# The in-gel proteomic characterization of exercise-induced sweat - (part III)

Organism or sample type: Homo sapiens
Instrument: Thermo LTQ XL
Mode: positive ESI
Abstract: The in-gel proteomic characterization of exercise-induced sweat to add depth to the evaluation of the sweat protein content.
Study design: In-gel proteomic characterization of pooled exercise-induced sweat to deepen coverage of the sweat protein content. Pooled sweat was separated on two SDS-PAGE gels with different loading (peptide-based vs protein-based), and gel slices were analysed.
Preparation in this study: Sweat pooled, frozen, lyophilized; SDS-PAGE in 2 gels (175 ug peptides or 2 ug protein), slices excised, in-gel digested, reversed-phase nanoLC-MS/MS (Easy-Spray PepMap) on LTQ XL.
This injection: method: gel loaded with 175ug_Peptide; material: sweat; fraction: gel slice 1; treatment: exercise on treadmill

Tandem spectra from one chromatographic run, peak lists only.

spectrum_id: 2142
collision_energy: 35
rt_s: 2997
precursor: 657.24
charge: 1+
peaks:
  204.17: 32
  274.15: 21
  291.90: 14
  366.09: 95
  520.98: 12
  542.68: 21
  562.98: 15
  583.39: 17
  597.90: 16
  610.70: 22
  612.77: 31
  618.96: 15
  620.93: 31
  628.20: 11
  636.64: 23
  637.47: 11
  638.64: 96
  639.37: 100

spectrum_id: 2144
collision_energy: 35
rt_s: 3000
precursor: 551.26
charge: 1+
peaks:
  252.11: 15
  347.24: 9
  363.17: 6
  436.96: 15
  438.15: 9
  456.89: 9
  493.11: 6
  505.11: 5
  506.17: 15
  507.15: 10
  515.07: 17
  516.18: 16
  523.24: 36
  530.64: 6
  531.26: 6
  532.26: 15
  533.11: 100
  534.33: 77

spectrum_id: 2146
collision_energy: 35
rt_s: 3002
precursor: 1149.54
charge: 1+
peaks:
  409.28: 31
  567.25: 9
  609.94: 8
  684.41: 7
  701.33: 7
  723.20: 9
  814.43: 12
  961.62: 11
  975.19: 7
  1035.14: 12
  1089.36: 7
  1105.64: 11
  1112.70: 7
  1114.07: 15
  1114.72: 19
  1130.74: 18
  1131.76: 68
  1132.70: 100

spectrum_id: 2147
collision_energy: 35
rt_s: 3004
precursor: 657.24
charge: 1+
peaks:
  204.14: 31
  274.05: 18
  292.12: 12
  366.03: 100
  529.25: 7
  542.31: 9
  543.16: 11
  562.74: 10
  583.08: 13
  597.55: 15
  612.10: 9
  613.10: 17
  620.47: 10
  621.14: 16
  636.99: 19
  638.37: 46
  639.14: 95
  640.32: 10

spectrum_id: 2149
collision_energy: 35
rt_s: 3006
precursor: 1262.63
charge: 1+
peaks:
  409.27: 16
  690.74: 9
  773.10: 9
  961.63: 14
  999.57: 8
  1092.55: 12
  1187.69: 11
  1202.72: 10
  1219.03: 8
  1225.12: 9
  1225.91: 8
  1226.73: 10
  1227.62: 14
  1234.61: 9
  1241.45: 26
  1243.21: 12
  1244.45: 100
  1245.66: 87

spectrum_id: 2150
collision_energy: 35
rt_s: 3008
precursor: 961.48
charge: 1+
peaks:
  379.28: 22
  392.22: 14
  409.19: 45
  538.44: 14
  552.99: 16
  684.45: 13
  847.00: 31
  896.90: 16
  899.13: 11
  914.81: 17
  916.97: 29
  925.30: 25
  926.61: 21
  933.24: 16
  940.98: 14
  942.66: 79
  943.49: 91
  944.56: 100

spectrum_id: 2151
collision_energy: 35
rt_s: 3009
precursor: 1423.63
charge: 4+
peaks:
  642.15: 17
  1235.46: 23
  1304.51: 25
  1324.94: 20
  1342.63: 22
  1363.94: 23
  1380.84: 26
  1388.59: 24
  1395.84: 32
  1400.80: 40
  1403.71: 43
  1404.34: 20
  1405.69: 100
  1406.57: 34
  1409.64: 22
  1602.59: 17
  1810.07: 18
  1840.04: 26

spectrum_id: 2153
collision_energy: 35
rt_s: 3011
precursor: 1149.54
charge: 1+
peaks:
  409.31: 26
  591.23: 7
  684.40: 11
  723.29: 10
  741.33: 8
  814.53: 9
  886.39: 8
  957.49: 11
  961.59: 16
  975.41: 9
  1103.74: 8
  1104.67: 8
  1112.37: 8
  1113.43: 7
  1114.57: 34
  1130.58: 23
  1131.60: 69
  1132.56: 100

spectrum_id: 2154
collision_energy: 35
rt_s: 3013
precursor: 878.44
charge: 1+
peaks:
  551.33: 14
  664.44: 10
  666.33: 9
  692.30: 13
  761.41: 15
  764.62: 14
  765.48: 50
  779.59: 10
  831.86: 13
  833.58: 16
  841.88: 9
  842.62: 12
  843.56: 10
  849.74: 14
  850.53: 49
  859.84: 51
  860.53: 75
  861.48: 100

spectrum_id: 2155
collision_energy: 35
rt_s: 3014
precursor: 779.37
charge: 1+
peaks:
  437.25: 13
  480.22: 29
  514.37: 10
  534.30: 14
  551.27: 36
  647.36: 19
  648.33: 11
  664.23: 53
  666.35: 50
  734.31: 27
  735.63: 12
  742.83: 14
  744.44: 25
  751.56: 37
  758.71: 16
  760.93: 100
  761.64: 62
  762.49: 97

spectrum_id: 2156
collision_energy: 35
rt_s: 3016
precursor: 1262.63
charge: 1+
peaks:
  409.30: 27
  421.58: 16
  677.19: 16
  723.29: 17
  854.28: 18
  961.59: 22
  1092.36: 12
  1166.64: 13
  1216.07: 24
  1218.40: 21
  1220.71: 23
  1225.33: 19
  1226.25: 20
  1227.52: 25
  1228.50: 14
  1243.62: 41
  1244.62: 100
  1245.60: 70

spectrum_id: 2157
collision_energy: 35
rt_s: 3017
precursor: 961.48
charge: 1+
peaks:
  392.24: 12
  409.18: 44
  814.62: 12
  846.86: 15
  914.36: 13
  915.23: 19
  916.93: 18
  924.93: 25
  925.74: 18
  926.75: 29
  928.20: 15
  933.33: 16
  939.21: 13
  941.12: 17
  942.14: 14
  943.03: 91
  943.73: 57
  944.54: 100

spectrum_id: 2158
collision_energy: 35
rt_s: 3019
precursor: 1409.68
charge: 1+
peaks:
  409.26: 30
  520.06: 13
  731.16: 13
  1150.62: 16
  1217.81: 14
  1240.44: 15
  1319.41: 16
  1337.96: 17
  1367.79: 15
  1374.53: 43
  1375.56: 13
  1380.47: 19
  1381.60: 15
  1382.70: 14
  1389.89: 12
  1391.64: 89
  1392.59: 100
  1393.75: 39

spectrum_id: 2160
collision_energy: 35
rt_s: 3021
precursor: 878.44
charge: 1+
peaks:
  551.39: 10
  664.31: 16
  761.37: 13
  763.55: 16
  764.64: 15
  765.47: 36
  779.49: 10
  832.57: 17
  833.51: 13
  834.39: 9
  842.16: 15
  843.42: 14
  849.73: 8
  850.49: 47
  858.13: 8
  859.61: 39
  860.46: 100
  861.45: 87

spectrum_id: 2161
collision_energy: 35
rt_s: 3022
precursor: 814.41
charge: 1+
peaks:
  406.29: 13
  409.28: 25
  677.91: 11
  699.79: 29
  753.76: 9
  754.74: 15
  768.03: 15
  770.28: 25
  772.36: 10
  776.18: 11
  777.96: 39
  779.06: 20
  780.74: 11
  782.02: 9
  794.10: 24
  795.65: 100
  796.43: 85
  797.47: 53

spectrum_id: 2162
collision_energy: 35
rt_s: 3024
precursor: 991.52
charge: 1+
peaks:
  761.51: 13
  763.40: 12
  860.56: 16
  876.80: 19
  877.83: 15
  878.55: 64
  892.59: 24
  896.89: 12
  945.54: 17
  946.44: 22
  947.49: 13
  955.07: 26
  955.95: 15
  956.76: 14
  963.46: 60
  972.88: 100
  973.64: 87
  974.55: 92

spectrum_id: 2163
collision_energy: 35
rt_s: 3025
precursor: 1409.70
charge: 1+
peaks:
  684.31: 11
  1235.46: 10
  1253.77: 13
  1320.65: 12
  1343.04: 20
  1344.41: 13
  1345.66: 11
  1373.95: 13
  1374.77: 38
  1377.00: 12
  1381.72: 14
  1384.90: 22
  1388.23: 15
  1389.10: 14
  1390.19: 37
  1391.43: 100
  1392.44: 39
  1393.08: 25

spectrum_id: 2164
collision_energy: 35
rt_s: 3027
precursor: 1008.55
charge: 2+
peaks:
  758.51: 37
  836.81: 100
  845.51: 31
  894.49: 30
  932.57: 58
  933.47: 25
  942.82: 26
  951.33: 95
  971.52: 67
  972.61: 50
  976.21: 26
  990.53: 58
  991.49: 82
  1045.56: 63
  1084.52: 41
  1201.62: 30
  1202.71: 25
  1427.92: 26

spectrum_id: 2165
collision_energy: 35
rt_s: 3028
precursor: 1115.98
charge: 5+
peaks:
  758.43: 35
  951.31: 40
  1015.83: 35
  1027.24: 36
  1045.26: 40
  1069.18: 52
  1096.63: 49
  1097.52: 97
  1098.31: 73
  1099.55: 100
  1100.43: 46
  1103.15: 63
  1221.37: 46
  1229.58: 49
  1241.11: 38
  1285.55: 48
  1334.83: 38
  1445.92: 36

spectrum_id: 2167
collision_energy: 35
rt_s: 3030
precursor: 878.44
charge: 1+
peaks:
  579.22: 8
  692.40: 9
  761.45: 14
  763.54: 11
  764.78: 22
  765.47: 43
  779.43: 11
  813.48: 8
  833.49: 18
  841.75: 8
  842.43: 8
  843.39: 18
  849.72: 12
  850.59: 49
  859.20: 19
  859.86: 18
  860.46: 100
  861.46: 93

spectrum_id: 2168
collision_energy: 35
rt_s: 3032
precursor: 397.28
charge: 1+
peaks:
  239.16: 8
  266.41: 8
  283.97: 100
  298.08: 11
  308.23: 7
  326.21: 13
  339.01: 7
  351.31: 8
  352.17: 20
  353.11: 9
  355.74: 11
  361.00: 13
  368.66: 33
  369.28: 94
  376.97: 11
  378.53: 31
  379.14: 68
  380.16: 33

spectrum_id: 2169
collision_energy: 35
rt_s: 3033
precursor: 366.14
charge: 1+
peaks:
  126.12: 10
  137.98: 94
  144.08: 8
  167.92: 59
  186.09: 31
  203.93: 100
  237.09: 6
  253.15: 6
  295.10: 6
  320.94: 7
  322.01: 11
  324.96: 13
  337.21: 5
  338.21: 8
  345.93: 7
  347.34: 39
  348.05: 61
  348.88: 23

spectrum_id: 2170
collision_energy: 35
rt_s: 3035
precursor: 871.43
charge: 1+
peaks:
  383.28: 10
  489.15: 6
  608.34: 7
  626.41: 31
  697.34: 16
  707.40: 8
  725.44: 100
  743.44: 15
  756.84: 11
  807.98: 5
  825.00: 10
  832.91: 6
  834.88: 11
  835.82: 8
  841.67: 7
  851.11: 10
  852.63: 37
  853.45: 85

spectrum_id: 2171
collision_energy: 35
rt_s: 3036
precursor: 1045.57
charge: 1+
peaks:
  758.35: 7
  810.44: 6
  894.91: 6
  958.43: 7
  979.34: 9
  983.75: 6
  992.64: 7
  997.64: 5
  998.70: 10
  1001.61: 22
  1008.94: 10
  1009.70: 10
  1015.63: 31
  1024.81: 14
  1026.68: 36
  1027.60: 100
  1028.56: 33
  1030.30: 9

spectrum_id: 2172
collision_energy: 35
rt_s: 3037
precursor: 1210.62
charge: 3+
peaks:
  951.48: 24
  1008.61: 100
  1084.23: 85
  1084.98: 34
  1148.24: 34
  1160.72: 35
  1166.56: 30
  1173.06: 24
  1177.69: 43
  1188.29: 35
  1189.48: 29
  1191.69: 85
  1192.61: 58
  1268.81: 32
  1461.22: 42
  1462.07: 30
  1531.00: 24
  1742.40: 32

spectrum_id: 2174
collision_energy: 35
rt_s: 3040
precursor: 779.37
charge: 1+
peaks:
  437.16: 11
  480.15: 23
  551.27: 32
  646.48: 15
  647.47: 15
  664.43: 31
  665.33: 15
  666.33: 36
  732.74: 11
  734.48: 19
  740.74: 10
  742.97: 22
  743.96: 12
  744.56: 14
  751.48: 26
  760.68: 45
  761.39: 79
  762.35: 100

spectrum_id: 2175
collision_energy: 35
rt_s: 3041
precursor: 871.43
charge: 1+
peaks:
  383.43: 6
  498.45: 11
  608.31: 6
  626.30: 38
  697.31: 20
  707.39: 10
  725.28: 87
  743.39: 11
  756.71: 7
  776.66: 6
  785.42: 7
  824.98: 6
  826.02: 6
  827.06: 7
  834.75: 11
  835.42: 11
  850.98: 10
  853.19: 100

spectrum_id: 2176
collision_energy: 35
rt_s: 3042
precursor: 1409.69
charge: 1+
peaks:
  1146.60: 15
  1149.47: 11
  1214.21: 12
  1264.16: 11
  1325.91: 16
  1335.02: 11
  1359.88: 16
  1365.49: 12
  1372.60: 23
  1374.41: 27
  1375.25: 11
  1376.88: 19
  1388.25: 26
  1389.06: 13
  1390.48: 41
  1391.80: 100
  1392.80: 41
  1393.41: 14

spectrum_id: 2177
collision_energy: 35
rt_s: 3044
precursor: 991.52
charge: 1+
peaks:
  854.85: 21
  860.60: 16
  861.53: 15
  877.03: 18
  877.81: 21
  878.60: 64
  892.55: 21
  944.77: 18
  946.10: 28
  954.73: 12
  955.54: 17
  956.64: 17
  963.50: 74
  970.66: 15
  972.01: 16
  972.97: 100
  973.68: 95
  974.59: 91

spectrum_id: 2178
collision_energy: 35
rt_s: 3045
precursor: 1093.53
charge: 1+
peaks:
  392.23: 15
  409.28: 18
  814.23: 11
  979.12: 13
  991.71: 16
  992.67: 10
  1006.16: 10
  1046.70: 18
  1056.90: 39
  1057.67: 11
  1058.29: 11
  1071.04: 10
  1072.93: 24
  1074.02: 12
  1074.85: 100
  1075.63: 80
  1076.56: 57
  1079.12: 11
